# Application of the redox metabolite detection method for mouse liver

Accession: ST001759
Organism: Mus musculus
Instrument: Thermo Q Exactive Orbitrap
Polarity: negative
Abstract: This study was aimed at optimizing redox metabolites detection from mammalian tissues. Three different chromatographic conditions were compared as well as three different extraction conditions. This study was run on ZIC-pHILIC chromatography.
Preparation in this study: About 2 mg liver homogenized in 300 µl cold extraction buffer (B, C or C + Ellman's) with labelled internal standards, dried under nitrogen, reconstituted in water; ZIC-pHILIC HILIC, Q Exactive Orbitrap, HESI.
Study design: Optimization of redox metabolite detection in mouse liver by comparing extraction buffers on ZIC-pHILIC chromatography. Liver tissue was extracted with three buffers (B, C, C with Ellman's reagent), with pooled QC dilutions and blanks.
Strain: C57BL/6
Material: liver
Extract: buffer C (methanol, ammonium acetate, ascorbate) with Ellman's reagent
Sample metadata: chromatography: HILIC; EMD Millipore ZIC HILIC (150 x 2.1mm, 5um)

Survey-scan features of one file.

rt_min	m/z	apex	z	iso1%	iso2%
9.84	154.994	8.2e4	-	-	-
9.84	390.548	7.0e4	2	53	-
9.84	153.067	6.6e4	-	-	-
9.84	76.017	6.4e4	-	-	-
9.84	468.033	4.6e4	-	-	-
9.84	525.067	4.5e4	-	-	-
9.84	90.028	4.3e4	-	-	-
9.86	665.110	9.0e4	-	-	-
9.86	446.034	5.9e5	1	19	8
9.86	152.989	5.1e5	-	-	-
9.86	226.083	4.1e5	-	-	-
9.86	570.999	4.0e5	1	24	-
9.86	169.992	3.9e5	-	-	-
9.86	412.065	3.2e5	1	16	-
9.86	340.125	3.1e5	-	-	-
9.86	426.937	3.1e5	-	-	-
9.86	260.071	2.6e5	-	-	-
9.86	248.984	2.6e5	-	-	-
9.86	260.993	2.2e5	-	-	-
9.86	154.996	2.1e5	-	-	-
9.86	697.055	2.0e5	-	-	-
9.86	459.065	1.8e5	-	-	-
9.86	628.072	1.7e5	-	-	-
9.86	375.038	1.7e5	-	-	-
9.86	963.092	1.5e5	-	-	-
9.86	379.069	1.4e5	-	-	-
9.86	197.977	1.4e5	-	-	-
9.86	320.357	1.4e5	3	44	-
9.86	385.063	1.4e5	-	-	-
9.86	276.987	1.4e5	-	-	-
9.86	214.083	1.4e5	-	-	-
9.86	197.979	1.3e5	-	-	-
9.86	332.062	1.3e5	-	-	-
9.86	197.981	1.3e5	-	-	-
9.86	526.040	1.2e5	-	-	-
9.86	152.012	1.1e5	-	-	-
9.86	493.125	1.1e5	-	-	-
9.86	359.043	1.0e5	-	-	-
9.86	321.985	1.0e5	-	-	-
9.86	275.013	9.4e4	-	-	-
9.86	197.996	9.2e4	-	-	-
9.86	168.043	9.1e4	-	-	-
9.86	362.993	8.7e4	-	-	-
9.86	507.048	8.7e4	1	36	-
9.86	237.125	8.0e4	-	-	-
9.86	125.766	7.9e4	-	-	-
9.86	169.087	7.8e4	-	-	-
9.86	270.073	7.5e4	-	-	-
9.86	540.053	7.3e4	-	-	-
9.86	459.045	7.0e4	-	-	-
9.86	248.518	6.2e4	-	-	-
9.86	386.063	6.1e4	-	-	-
9.86	95.962	6.1e4	-	-	-
9.86	86.000	5.6e4	-	-	-
9.86	100.040	5.6e4	-	-	-
9.86	397.130	5.1e4	-	-	-
9.86	355.024	5.0e4	-	-	-
9.86	100.004	4.9e4	-	-	-
9.86	274.980	4.6e4	-	-	-
9.86	428.933	4.4e4	-	-	-
9.86	305.119	4.4e4	-	-	-
9.86	663.108	3.9e4	-	-	-
9.86	311.053	3.9e4	-	-	-
9.89	160.062	2.7e5	-	-	-
9.89	858.141	1.8e5	-	-	-
9.89	122.985	1.6e5	-	-	-
9.89	212.963	1.2e5	-	-	-
9.89	174.089	1.1e5	-	-	-
9.89	200.986	7.7e4	-	-	-
9.89	75.010	6.8e4	-	-	-
9.89	541.003	5.8e4	-	-	-
9.89	185.039	5.4e4	-	-	-
9.89	392.527	5.3e4	-	-	-
9.89	252.063	4.8e4	-	-	-
9.89	343.091	4.5e4	-	-	-
9.91	354.073	3.6e5	1	12	-
9.91	115.076	3.9e5	-	-	-
9.91	300.049	3.7e5	1	9	-
9.91	131.083	1.7e5	-	-	-
9.91	733.078	1.3e5	-	-	-
9.91	153.991	1.1e5	-	-	-
9.91	183.062	8.9e4	-	-	-
9.91	223.028	8.8e4	-	-	-
9.91	116.072	7.4e4	-	-	-
9.91	869.069	7.0e4	-	-	-
9.91	227.071	6.7e4	-	-	-
9.91	683.058	5.9e4	-	-	-
9.91	236.036	5.3e4	-	-	-
9.91	231.016	5.0e4	-	-	-
9.91	228.205	4.2e4	-	-	-
9.91	548.068	4.2e4	-	-	-
9.94	402.987	1.9e5	-	-	-
9.94	205.160	1.2e5	-	-	-
9.94	216.135	9.0e4	-	-	-
9.94	80.975	8.4e4	-	-	-
9.94	404.990	5.1e4	-	-	-
9.94	173.082	5.1e4	-	-	-
9.96	515.034	1.5e5	-	-	-
9.96	526.086	1.1e5	-	-	-
9.96	366.966	9.2e4	-	-	-
9.96	134.047	6.3e5	-	-	-
9.96	192.988	5.3e5	-	-	-
9.96	304.115	2.3e5	-	-	-
9.96	152.996	1.5e5	-	-	-
9.96	226.964	1.2e5	-	-	-
9.96	472.063	1.1e5	-	-	-
9.96	331.126	1.1e5	-	-	-
9.96	384.976	8.6e4	-	-	-
9.96	930.089	7.9e4	-	-	-
9.96	538.979	7.1e4	-	-	-
9.96	250.973	6.5e4	-	-	-
9.96	351.006	5.6e4	-	-	-
9.96	698.104	5.4e4	-	-	-
9.96	423.008	5.1e4	-	-	-
9.96	319.044	4.6e4	-	-	-
9.96	326.961	4.2e4	-	-	-
9.96	513.123	4.2e4	-	-	-
9.99	257.981	5.7e5	1	12	27
9.99	245.971	3.0e5	-	-	-
9.99	171.000	2.6e5	-	-	-
9.99	365.002	2.3e5	1	10	-
9.99	286.060	2.2e5	-	-	-
9.99	598.037	1.9e5	1	23	-
9.99	375.038	1.5e5	-	-	-
9.99	143.071	1.3e5	-	-	-
9.99	426.937	1.3e5	-	-	-
9.99	570.998	1.2e5	-	-	-
9.99	371.020	1.2e5	-	-	-
9.99	340.125	1.1e5	-	-	-
9.99	537.016	1.0e5	-	-	-
9.99	157.087	9.5e4	-	-	-
9.99	393.049	9.1e4	-	-	-
9.99	74.991	8.5e4	-	-	-
9.99	332.062	8.4e4	-	-	-
9.99	364.991	8.4e4	-	-	-
9.99	620.021	7.3e4	-	-	-
9.99	260.992	6.8e4	-	-	-
9.99	218.031	6.5e4	-	-	-
9.99	447.991	6.5e4	-	-	-
9.99	827.095	6.5e4	-	-	-
9.99	210.986	6.1e4	-	-	-
9.99	197.979	6.1e4	-	-	-
9.99	171.031	5.9e4	-	-	-
9.99	401.990	5.8e4	-	-	-
9.99	296.021	5.5e4	-	-	-
9.99	334.126	5.4e4	-	-	-
9.99	276.987	5.3e4	-	-	-
9.99	413.075	4.9e4	-	-	-
9.99	137.024	4.9e4	-	-	-
9.99	91.040	4.8e4	-	-	-
9.99	112.040	4.8e4	-	-	-
9.99	185.082	4.7e4	-	-	-
9.99	518.070	4.7e4	-	-	-
9.99	220.147	4.5e4	-	-	-
9.99	275.013	4.5e4	-	-	-
9.99	321.985	4.1e4	-	-	-
9.99	303.049	4.0e4	-	-	-
9.99	540.053	4.0e4	-	-	-
9.99	308.099	4.0e4	-	-	-
10.02	211.001	3.0e5	-	-	-
10.02	290.968	2.1e5	-	-	-
10.02	466.003	1.2e5	1	36	24
10.02	135.045	6.0e4	-	-	-
10.02	389.031	5.6e4	-	-	-
10.02	190.036	5.2e4	-	-	-
10.04	421.039	8.4e4	-	-	-
10.06	73.029	5.7e5	-	-	-
10.06	280.023	3.8e5	-	-	-
10.06	286.919	1.9e5	-	-	-
10.06	750.063	1.5e5	-	-	-
10.06	111.020	1.4e5	-	-	-
10.06	341.005	1.2e5	-	-	-
10.06	553.047	1.2e5	-	-	-
10.06	337.056	1.1e5	-	-	-
10.06	230.022	1.1e5	-	-	-
10.06	103.040	7.5e4	-	-	-
10.06	853.058	4.8e4	-	-	-
10.06	689.042	4.3e4	-	-	-
10.06	386.980	4.2e4	-	-	-
10.06	439.049	4.1e4	-	-	-
10.06	149.097	4.1e4	-	-	-
10.06	107.050	4.0e4	-	-	-
10.06	385.016	3.8e4	-	-	-
10.08	448.005	1.2e5	-	-	-
10.09	391.033	5.2e5	1	19	-
10.09	427.054	5.2e5	1	15	6
10.09	408.047	2.8e5	-	-	-
10.09	390.037	1.6e5	-	-	-
10.09	426.057	1.5e5	-	-	-
10.09	339.200	1.2e5	-	-	-
10.09	247.049	9.5e4	-	-	-
10.09	365.053	7.8e4	-	-	-
10.09	273.038	7.1e4	-	-	-
10.09	517.024	6.5e4	-	-	-
10.09	136.040	5.9e4	-	-	-
10.09	103.004	5.6e4	-	-	-
10.09	210.029	5.3e4	-	-	-
10.09	341.109	5.0e4	-	-	-
10.09	201.017	3.9e4	-	-	-
10.09	141.067	3.8e4	-	-	-
10.11	647.067	2.9e5	1	24	5
10.11	494.047	5.4e4	-	-	-
10.11	313.045	4.8e4	-	-	-
10.13	286.060	4.5e5	-	-	-
10.13	203.067	3.9e5	1	9	-
10.13	533.066	2.5e5	1	18	7
10.13	628.059	2.3e5	-	-	-
10.13	345.011	2.2e5	1	7	-
10.13	426.938	2.0e5	-	-	-
10.13	138.986	2.0e5	-	-	-
10.13	260.993	1.4e5	-	-	-
10.13	229.987	1.4e5	-	-	-
10.13	340.125	1.3e5	-	-	-
10.13	586.993	1.3e5	-	-	-
10.13	570.998	1.3e5	-	-	-
10.13	350.976	1.2e5	-	-	-
10.13	332.063	9.9e4	1	28	-
10.13	719.005	9.3e4	-	-	-
10.13	210.034	8.2e4	-	-	-
10.13	276.987	8.1e4	-	-	-
10.13	362.994	8.0e4	-	-	-
10.13	321.985	7.7e4	-	-	-
10.13	275.013	7.6e4	-	-	-
10.13	499.061	7.3e4	-	-	-
10.13	557.082	5.9e4	-	-	-
10.13	563.070	5.6e4	-	-	-
10.13	398.956	4.9e4	-	-	-
10.13	930.116	4.9e4	-	-	-
10.13	99.045	4.0e4	-	-	-
10.13	142.999	4.0e4	-	-	-
10.13	374.042	3.9e4	-	-	-
10.15	564.964	2.4e5	1	26	-
10.15	357.104	1.6e5	-	-	-
10.17	428.027	4.1e5	1	12	-
10.17	303.035	3.9e5	2	25	-
10.17	168.991	3.9e5	-	-	-
10.17	185.057	2.4e5	-	-	-
10.17	493.027	1.4e5	1	11	-
10.17	202.072	6.5e4	-	-	-
10.17	425.004	5.3e4	-	-	-
10.17	443.014	4.6e4	-	-	-
10.17	650.041	4.5e4	-	-	-
10.17	127.004	3.8e4	-	-	-
10.19	361.018	5.4e5	1	12	-
10.19	383.047	3.5e5	1	18	-
10.19	379.029	1.8e5	1	18	-
10.19	425.039	8.2e4	-	-	-
10.19	679.131	4.3e4	-	-	-
10.20	401.058	4.3e5	1	15	-
10.20	419.069	1.9e5	1	16	-
10.20	164.057	8.9e4	-	-	-
10.20	193.024	8.6e4	-	-	-
10.20	174.052	8.1e4	-	-	-
10.20	613.143	6.7e4	-	-	-
10.20	130.999	6.3e4	-	-	-
10.20	629.062	5.5e4	-	-	-
10.20	377.013	3.8e4	-	-	-
10.22	407.028	8.4e4	-	-	-
10.24	85.030	3.1e5	-	-	-
10.24	207.015	2.2e5	-	-	-
10.24	258.038	1.8e5	-	-	-
10.24	130.023	1.8e5	-	-	-
10.24	88.012	4.3e4	-	-	-
10.24	281.027	4.2e4	-	-	-
10.24	123.009	3.8e4	-	-	-
10.26	566.980	1.8e5	1	22	-
10.26	426.938	1.6e5	-	-	-
10.26	586.994	9.4e4	1	28	-
10.26	364.991	8.9e4	-	-	-
10.26	340.125	7.6e4	-	-	-
10.26	294.994	5.5e4	-	-	-
10.26	276.987	5.4e4	-	-	-
10.26	351.098	4.0e4	-	-	-
10.28	257.982	6.0e5	1	12	25
10.28	163.025	2.8e5	-	-	-
10.28	385.063	2.8e5	-	-	-
10.28	152.981	1.8e5	-	-	-
10.28	286.060	1.7e5	-	-	-
10.28	375.038	1.5e5	1	13	-
10.28	570.999	1.5e5	-	-	-
10.28	260.993	1.2e5	-	-	-
10.28	295.885	6.6e4	-	-	-
10.28	332.062	6.2e4	-	-	-
10.28	213.002	5.7e4	-	-	-
10.28	423.041	5.5e4	-	-	-
10.28	405.030	5.5e4	-	-	-
10.28	379.069	5.3e4	-	-	-
10.28	185.082	4.4e4	-	-	-
10.28	253.050	4.4e4	-	-	-
10.28	665.111	4.0e4	-	-	-
10.28	171.041	3.8e4	-	-	-
10.31	100.986	1.7e5	-	-	-
10.31	192.973	4.8e4	-	-	-
10.31	343.029	4.6e4	-	-	-
10.35	539.067	6.8e4	-	-	-
10.35	260.089	5.8e4	-	-	-
10.35	390.982	4.4e4	-	-	-
10.35	561.050	4.3e4	-	-	-
10.35	93.001	4.2e4	-	-	-
10.39	135.971	4.9e5	-	-	-
10.39	173.016	2.4e5	2	16	-
10.39	145.014	2.2e5	-	-	-
10.39	570.998	2.0e5	-	-	-
10.39	426.938	1.6e5	-	-	-
10.39	286.060	1.6e5	-	-	-
10.39	364.992	1.2e5	-	-	-
10.39	267.073	1.1e5	1	12	-
10.39	340.125	1.1e5	-	-	-
10.39	260.993	1.1e5	-	-	-
10.39	382.551	1.0e5	-	-	-
10.39	566.980	9.6e4	-	-	-
10.39	350.976	8.2e4	-	-	-
10.39	276.987	7.7e4	-	-	-
10.39	197.977	7.6e4	-	-	-
10.39	156.943	7.6e4	-	-	-
10.39	177.029	7.3e4	-	-	-
10.39	185.155	6.8e4	-	-	-
10.39	197.995	6.6e4	-	-	-
10.39	166.054	6.5e4	-	-	-
10.39	321.985	6.3e4	-	-	-
10.39	86.000	5.9e4	-	-	-
10.39	219.969	5.9e4	-	-	-
10.39	362.993	5.9e4	-	-	-
10.39	505.050	5.8e4	-	-	-
10.39	297.883	5.8e4	-	-	-
10.39	275.013	5.4e4	-	-	-
10.39	416.947	4.7e4	-	-	-
10.39	142.051	4.7e4	-	-	-
10.39	351.057	4.1e4	-	-	-
10.39	154.947	3.9e4	-	-	-
10.39	116.960	3.8e4	-	-	-
10.41	369.022	2.3e5	1	10	-
10.41	391.004	6.1e4	-	-	-
10.42	231.027	9.9e4	-	-	-
10.42	239.034	5.8e4	-	-	-
10.42	233.078	4.3e4	-	-	-
10.44	275.125	4.2e5	1	14	-
10.46	236.037	6.1e4	-	-	-
10.46	297.107	4.7e4	-	-	-
10.46	109.041	3.9e4	-	-	-
10.48	467.000	4.4e4	-	-	-
10.50	105.019	5.3e5	-	-	-
10.50	445.017	1.4e5	-	-	-
10.50	312.995	7.2e4	-	-	-
10.52	427.054	4.0e4	-	-	-
10.53	135.971	5.4e5	-	-	-
10.53	257.982	4.0e5	-	-	-
10.53	237.989	1.5e5	-	-	-
10.53	245.971	1.0e5	-	-	-
10.53	317.032	8.5e4	-	-	-
10.53	177.004	8.3e4	-	-	-
10.53	393.049	7.9e4	-	-	-
10.53	259.971	7.2e4	-	-	-
10.53	473.081	6.6e4	-	-	-
10.53	357.948	6.2e4	-	-	-
10.53	570.999	6.2e4	-	-	-
10.53	375.038	5.4e4	-	-	-
10.53	228.028	5.0e4	-	-	-
10.53	350.976	4.6e4	-	-	-
10.53	309.046	4.2e4	-	-	-
10.53	361.022	3.8e4	-	-	-
10.53	149.010	3.8e4	-	-	-
10.55	326.989	9.9e4	-	-	-
10.57	152.927	9.7e4	-	-	-
10.57	288.997	5.5e4	-	-	-
10.57	133.019	4.6e4	-	-	-
10.57	291.012	4.2e4	-	-	-
10.59	319.012	4.0e4	-	-	-
10.61	322.045	5.0e5	1	9	-
10.61	216.929	4.8e5	-	-	-
10.61	292.923	4.6e5	-	-	-
10.61	412.883	3.4e5	-	-	-
10.61	254.913	2.9e5	-	-	-
10.61	334.880	2.4e5	-	-	-
10.61	174.947	2.3e5	-	-	-
10.61	453.066	2.0e5	1	14	-
10.61	198.918	1.8e5	-	-	-
10.61	414.847	1.7e5	-	-	-
10.61	275.022	1.5e5	-	-	-
10.61	512.823	1.4e5	-	-	-
10.61	158.925	1.3e5	-	-	-
10.61	420.022	1.3e5	-	-	-
10.61	236.903	1.3e5	-	-	-
10.61	434.865	1.2e5	-	-	-
10.61	335.043	9.2e4	-	-	-
10.61	136.962	6.7e4	-	-	-
10.61	333.027	6.7e4	-	-	-
10.61	330.871	5.0e4	-	-	-
10.61	196.951	5.0e4	-	-	-
10.61	412.870	4.7e4	-	-	-
10.61	421.006	4.2e4	-	-	-
10.61	238.977	4.2e4	-	-	-
10.61	478.922	4.0e4	-	-	-
10.61	454.977	3.8e4	-	-	-
10.61	96.960	3.8e4	-	-	-
10.63	503.055	4.4e5	1	19	-
10.63	566.980	1.3e5	1	18	-
10.63	532.842	9.6e4	-	-	-
10.63	268.983	8.6e4	-	-	-
10.63	337.078	8.0e4	-	-	-
